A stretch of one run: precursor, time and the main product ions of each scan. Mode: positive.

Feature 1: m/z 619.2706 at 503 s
strong (>30%): 619.268
medium (5-30%): 242.926 263.121 297.162 298.880 319.686 336.927 341.013 343.008 360.310 363.020 429.081 437.148 480.250 548.255 571.152 571.971 609.702 616.421 616.745 616.790 617.262 617.282 617.305 617.433 617.596

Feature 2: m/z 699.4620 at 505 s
strong (>30%): 699.466
medium (5-30%): 158.962 200.951 226.945 252.822 302.133 303.162 305.158 336.930 337.084 339.331 362.927 387.422 415.298 416.195 424.946 426.280 430.909 498.903 524.795 541.282 566.879 567.908 586.066 690.223 696.245 696.423 697.421

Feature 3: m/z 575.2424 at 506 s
strong (>30%): 575.240
medium (5-30%): 132.103 184.901 226.950 235.147 261.011 275.011 306.898 307.900 325.315 333.152 341.028 361.024 370.881 394.185 429.087 430.094 430.911 442.893 447.921 572.427 572.556 573.250 573.309 573.382 573.430 573.671

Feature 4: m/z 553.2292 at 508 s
strong (>30%): 553.227
medium (5-30%): 218.910 225.901 283.281 337.102 341.016 420.024 420.869 426.654 472.141 477.759 516.755 518.331 528.943 529.332 544.830 551.237 551.396 551.494 551.611

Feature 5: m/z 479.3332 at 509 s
strong (>30%): 479.331
medium (5-30%): 353.280 365.121 382.685 472.095 477.307 477.716

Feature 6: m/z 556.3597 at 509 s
strong (>30%): 226.948 282.887 294.943 421.058 424.951 553.220 553.324 553.731 554.237 556.363
medium (5-30%): 109.151 300.183 362.922 393.266 404.920 443.833 554.551 554.701 554.734

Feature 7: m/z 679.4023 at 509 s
strong (>30%): 611.414
medium (5-30%): 180.818 226.952 227.952 311.301 315.166 324.846 336.931 337.918 339.323 365.121 389.942 462.256 523.356 546.156 586.573 610.539 611.292 612.410 613.420 614.421 621.446 653.154 661.631 663.562 675.955 676.085 677.479

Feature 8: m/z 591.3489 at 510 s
strong (>30%): 523.366 524.362 589.418
medium (5-30%): 131.015 282.140 285.809 306.902 311.293 312.304 313.299 345.016 346.319 388.857 396.810 441.312 457.850 507.482 523.250 524.248 525.349 588.323 589.463

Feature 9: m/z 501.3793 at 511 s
strong (>30%): 311.294
medium (5-30%): 103.052 104.131 157.041 168.921 217.106 226.948 227.952 294.943 309.698 312.296 320.874 362.923 370.928 410.780 430.895 435.228 437.190 498.558 499.220 499.367 501.372
weak (<5%): 143.036 311.034 311.993 312.021

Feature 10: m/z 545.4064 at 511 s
strong (>30%): 226.955 311.292 312.293
medium (5-30%): 83.104 102.056 111.040 146.051 199.088 209.136 217.106 247.251 259.079 294.697 299.162 314.388 342.868 396.330 397.313 436.300 465.337 477.167 487.400 525.442 539.945 543.094 543.344 543.385 543.447

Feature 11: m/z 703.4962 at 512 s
strong (>30%): 205.100 430.915 568.933 700.483 701.484 703.494
medium (5-30%): 245.848 250.958 294.941 321.208 349.162 362.925 365.116 447.126 480.124 498.891 504.862 522.486 566.898 567.397 568.391 605.336 608.965 673.142 680.422 699.468 701.341 701.806

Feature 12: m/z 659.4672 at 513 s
strong (>30%): 158.960 211.124 243.134 252.872 337.099 349.057 365.250 384.165 387.782 414.228 456.837 456.875 459.286 487.821 493.372 523.354 524.366 524.834 531.096 592.811 592.889 628.281 656.439 657.255 657.315 657.432 657.475 657.841

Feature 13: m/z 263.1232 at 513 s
strong (>30%): 245.003 261.120 261.154 263.126
medium (5-30%): 217.141 226.197 242.874 260.259

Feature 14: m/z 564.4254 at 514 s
strong (>30%): 135.120 226.947 294.931 362.919 564.424
medium (5-30%): 114.907 261.297 288.927 310.946 311.287 311.315 312.288 312.753 315.915 329.309 344.229 351.180 363.938 398.258 426.909 430.902 456.024 456.556 463.681 519.174 546.387 562.415

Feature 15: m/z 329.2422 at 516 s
strong (>30%): 329.241
medium (5-30%): 97.068 204.852 268.149 286.275 287.275 288.957 289.709 304.299

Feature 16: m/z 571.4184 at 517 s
strong (>30%): 568.390 571.417
medium (5-30%): 113.135 196.906 226.949 231.103 267.258 285.271 301.891 305.146 350.692 363.422 379.704 393.119 442.140 457.288 483.361 510.328 516.574 539.792 547.822 561.325 563.993 564.082 567.377 568.544 569.379 569.446

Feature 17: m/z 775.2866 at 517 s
strong (>30%): 775.283
medium (5-30%): 160.974 269.778 311.287 345.260 361.214 363.916 397.226 465.202 484.359 484.740 491.151 499.937 566.894 575.838 591.049 631.113 643.211 669.805 702.877 713.348 745.334 755.349 757.095 759.875 771.523 772.126 773.570

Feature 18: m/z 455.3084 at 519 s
strong (>30%): 151.149 162.952 267.270 407.390 412.896 415.266 437.240 452.034
medium (5-30%): 367.128 453.381

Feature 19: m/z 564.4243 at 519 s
strong (>30%): 564.423
medium (5-30%): 81.893 226.954 227.955 295.158 298.151 329.909 362.926 420.874 430.913 432.674 436.679 441.855 463.249 495.594 498.447 541.222 556.737 561.873 562.151 562.348 562.444 562.864
weak (<5%): 145.177 294.939 431.925 487.470 499.786

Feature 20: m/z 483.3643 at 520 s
strong (>30%): 483.366
weak (<5%): 102.991 225.760 226.943 228.141 290.849 295.312 317.963 329.689 350.908 354.905 378.871 394.965 401.327 422.165 429.451 431.743 437.869 447.155 451.861 453.711 465.531 468.762 470.258 479.570 480.329 481.233 481.350

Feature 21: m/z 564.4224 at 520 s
strong (>30%): 564.424
medium (5-30%): 90.985 221.996 227.970 235.120 252.158 293.929 362.920 430.913 435.473 467.521 472.721
weak (<5%): 226.955 294.947 327.160 331.270 364.368 374.167 383.257 395.313 431.917 441.374 479.326 495.315 516.362 518.272 545.439 558.025

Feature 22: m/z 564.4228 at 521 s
strong (>30%): 564.425
medium (5-30%): 158.963 184.880 195.209 226.953 227.961 253.132 289.913 294.941 362.930 364.395 430.920 436.296 532.350 538.037
weak (<5%): 163.031 202.028 285.272 363.901 363.939 369.420 417.211 430.908 430.927 450.816 520.582 544.752 553.811

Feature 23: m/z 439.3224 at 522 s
strong (>30%): 322.866 341.664 394.119 433.399 436.313 437.304 437.399
medium (5-30%): 360.870 435.785

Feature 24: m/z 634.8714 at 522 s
strong (>30%): 158.967 226.954 362.932 430.911
medium (5-30%): 200.946 263.128 270.924 294.943 297.976 307.259 308.275 310.301 353.306 395.333 404.936 418.953 432.906 498.905 501.269 565.247 566.904 567.378 614.485 631.444 632.450 632.926 633.136 633.369

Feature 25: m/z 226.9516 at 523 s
strong (>30%): 158.966
medium (5-30%): 212.129

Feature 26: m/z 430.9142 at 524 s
strong (>30%): 226.952
medium (5-30%): 110.980 227.102 228.953 229.095 279.123 295.138 314.346 362.937 382.891 402.336 428.305 429.352
weak (<5%): 294.940

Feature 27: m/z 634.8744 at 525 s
strong (>30%): 158.963 226.948 430.906 467.784
medium (5-30%): 133.867 226.835 227.162 227.252 228.911 268.848 294.957 301.221 362.921 405.320 428.911 431.231 431.950 498.910 563.431 566.890 587.426 599.304 619.567 631.324 631.394 631.427 631.954 632.448

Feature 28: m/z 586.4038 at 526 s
strong (>30%): 586.404
medium (5-30%): 91.067 146.015 174.011 175.018 190.093 191.098 192.104 245.948 259.813 275.943 305.137 307.272 400.896 426.273 440.246 443.459 446.878 475.092 498.892 501.540 519.161 583.371 583.530
weak (<5%): 79.963 154.166 287.218 582.295

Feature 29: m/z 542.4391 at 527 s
strong (>30%): 404.915 524.429
medium (5-30%): 130.056 131.054 147.866 148.059 183.135 206.194 213.151 214.160 231.097 256.959 263.125 267.273 268.280 276.186 336.905 336.931 352.339 353.321 395.393 396.313 409.289 414.315 414.347 502.883 525.428 539.838

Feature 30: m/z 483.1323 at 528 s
strong (>30%): 483.129
medium (5-30%): 83.901 116.056 172.117 191.035 240.084 290.991 312.665 346.363 351.217 378.990 394.260 396.254 413.267 423.503 446.797 460.981 467.413 472.915 479.147 481.240
weak (<5%): 363.437

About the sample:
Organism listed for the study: Homo sapiens
Acquired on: maXis
Title: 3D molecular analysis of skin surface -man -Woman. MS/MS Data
